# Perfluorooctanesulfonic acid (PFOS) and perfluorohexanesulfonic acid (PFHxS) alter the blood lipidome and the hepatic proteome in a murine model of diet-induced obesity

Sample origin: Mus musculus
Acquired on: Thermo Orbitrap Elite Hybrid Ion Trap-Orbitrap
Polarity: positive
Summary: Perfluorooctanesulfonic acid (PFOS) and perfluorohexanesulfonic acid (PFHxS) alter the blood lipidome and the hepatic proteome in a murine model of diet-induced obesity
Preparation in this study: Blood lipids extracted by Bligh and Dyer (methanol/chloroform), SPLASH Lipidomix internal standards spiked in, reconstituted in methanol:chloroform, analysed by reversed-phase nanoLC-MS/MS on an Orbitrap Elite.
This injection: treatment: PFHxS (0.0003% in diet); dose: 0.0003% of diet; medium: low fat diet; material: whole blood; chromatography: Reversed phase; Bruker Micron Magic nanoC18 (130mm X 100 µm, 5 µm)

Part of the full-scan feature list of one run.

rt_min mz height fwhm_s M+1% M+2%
25.36 551.306 6.5e2 87 - -
25.36 654.879 5.8e2 29 - -
25.40 772.437 7.9e2 49 - -
25.44 668.361 1.6e3 62 - -
25.44 670.839 1.6e3 53 - -
25.44 669.174 9.6e2 23 - -
25.44 693.354 9.2e2 46 - -
25.44 689.158 5.6e2 57 - -
25.44 686.371 5.4e2 24 - -
25.50 661.880 1.4e3 20 78 -
25.50 682.363 1.4e3 51 44 -
25.50 690.876 1.3e3 20 - -
25.50 684.339 1.1e3 57 82 -
25.50 701.365 1.0e3 45 68 -
25.54 673.348 3.1e3 28 58 -
25.54 660.329 2.0e3 20 91 -
25.54 589.814 1.6e3 42 - -
25.54 686.200 1.4e3 48 44 -
25.54 668.177 1.3e3 82 - -
25.54 776.041 7.3e2 14 - -
25.54 596.155 5.4e2 57 - -
25.58 611.827 1.8e3 20 - -
25.58 692.852 1.7e3 29 38 -
25.58 1027.589 1.2e3 36 59 -
25.58 1265.732 7.3e2 20 - -
25.58 703.312 6.0e2 13 - -
25.58 706.854 5.8e2 52 - -
25.63 652.343 1.4e4 18 61 -
25.63 1133.652 3.0e3 35 56 25
25.63 681.861 2.4e3 44 26 -
25.63 624.365 1.2e3 17 57 -
25.63 422.582 1.1e3 14 - -
25.63 580.338 9.5e2 20 - -
25.63 429.910 8.9e2 20 - -
25.63 794.451 8.4e2 58 94 -
25.63 1091.633 8.3e2 39 - -
25.63 558.325 7.1e2 88 - -
25.63 663.338 6.8e2 22 - -
25.63 660.861 5.8e2 15 - -
25.63 703.843 5.3e2 40 - -
25.63 659.286 5.2e2 31 - -
25.65 589.312 2.4e3 45 - -
25.65 690.375 1.8e3 44 - -
25.65 522.812 1.6e3 12 - -
25.65 525.288 1.6e3 52 - -
25.65 514.298 1.0e3 24 - -
25.65 917.493 7.3e2 51 - -
25.65 701.336 7.2e2 20 - -
25.65 847.451 5.5e2 23 - -
25.65 1194.705 5.5e2 38 - -
25.69 816.464 1.6e3 14 37 -
25.69 1150.679 8.0e2 55 75 -
25.69 705.906 7.7e2 23 75 -
25.69 717.343 5.7e2 21 - -
25.74 653.336 7.1e2 62 - -
25.74 653.125 6.9e2 21 - -
25.74 464.936 5.9e2 32 - -
25.74 720.900 5.3e2 27 - -
25.78 703.874 2.2e3 40 29 -
25.78 714.865 1.2e3 21 78 -
25.78 706.352 9.4e2 29 - -
25.78 432.085 9.0e2 68 - -
25.78 642.334 8.1e2 16 - -
25.78 651.349 7.8e2 40 - -
25.78 781.443 7.5e2 42 - -
25.78 1155.634 7.5e2 53 - -
25.78 816.966 7.0e2 60 84 -
25.78 631.333 6.5e2 16 - -
25.78 673.317 5.5e2 24 - -
25.78 459.240 5.3e2 18 80 -
25.82 695.361 2.8e3 35 64 -
25.82 683.893 1.1e3 17 56 -
25.82 657.368 7.6e2 60 - -
25.82 434.882 6.4e2 13 - -
25.82 442.933 6.3e2 9 - -
25.84 674.356 8.6e3 17 68 -
25.84 682.342 1.7e3 18 89 -
25.84 437.257 1.5e3 16 - -
25.84 1178.681 1.2e3 39 - -
25.84 712.889 9.6e2 54 - -
25.84 631.353 9.3e2 45 - -
25.84 564.074 7.4e2 44 - -
25.84 640.359 5.1e2 22 - -
25.87 633.338 3.4e3 32 70 -
25.87 704.376 1.5e3 31 - -
25.87 444.585 1.1e3 25 - -
25.87 559.320 7.1e2 29 - -
25.90 1071.616 9.1e2 46 - -
25.90 1003.580 5.4e2 20 - -
25.93 437.592 9.6e2 45 - -
25.93 474.270 8.3e2 35 - -
25.93 356.074 6.7e2 17 - -
25.93 624.236 6.1e2 31 - -
25.93 580.006 5.9e2 17 107 -
25.93 558.294 5.6e2 10 - -
25.95 712.388 1.3e3 39 - -
25.98 725.887 1.2e3 30 85 -
25.98 838.477 1.2e3 29 - -
25.98 536.312 1.1e3 14 54 -
25.98 634.341 9.6e2 19 - -
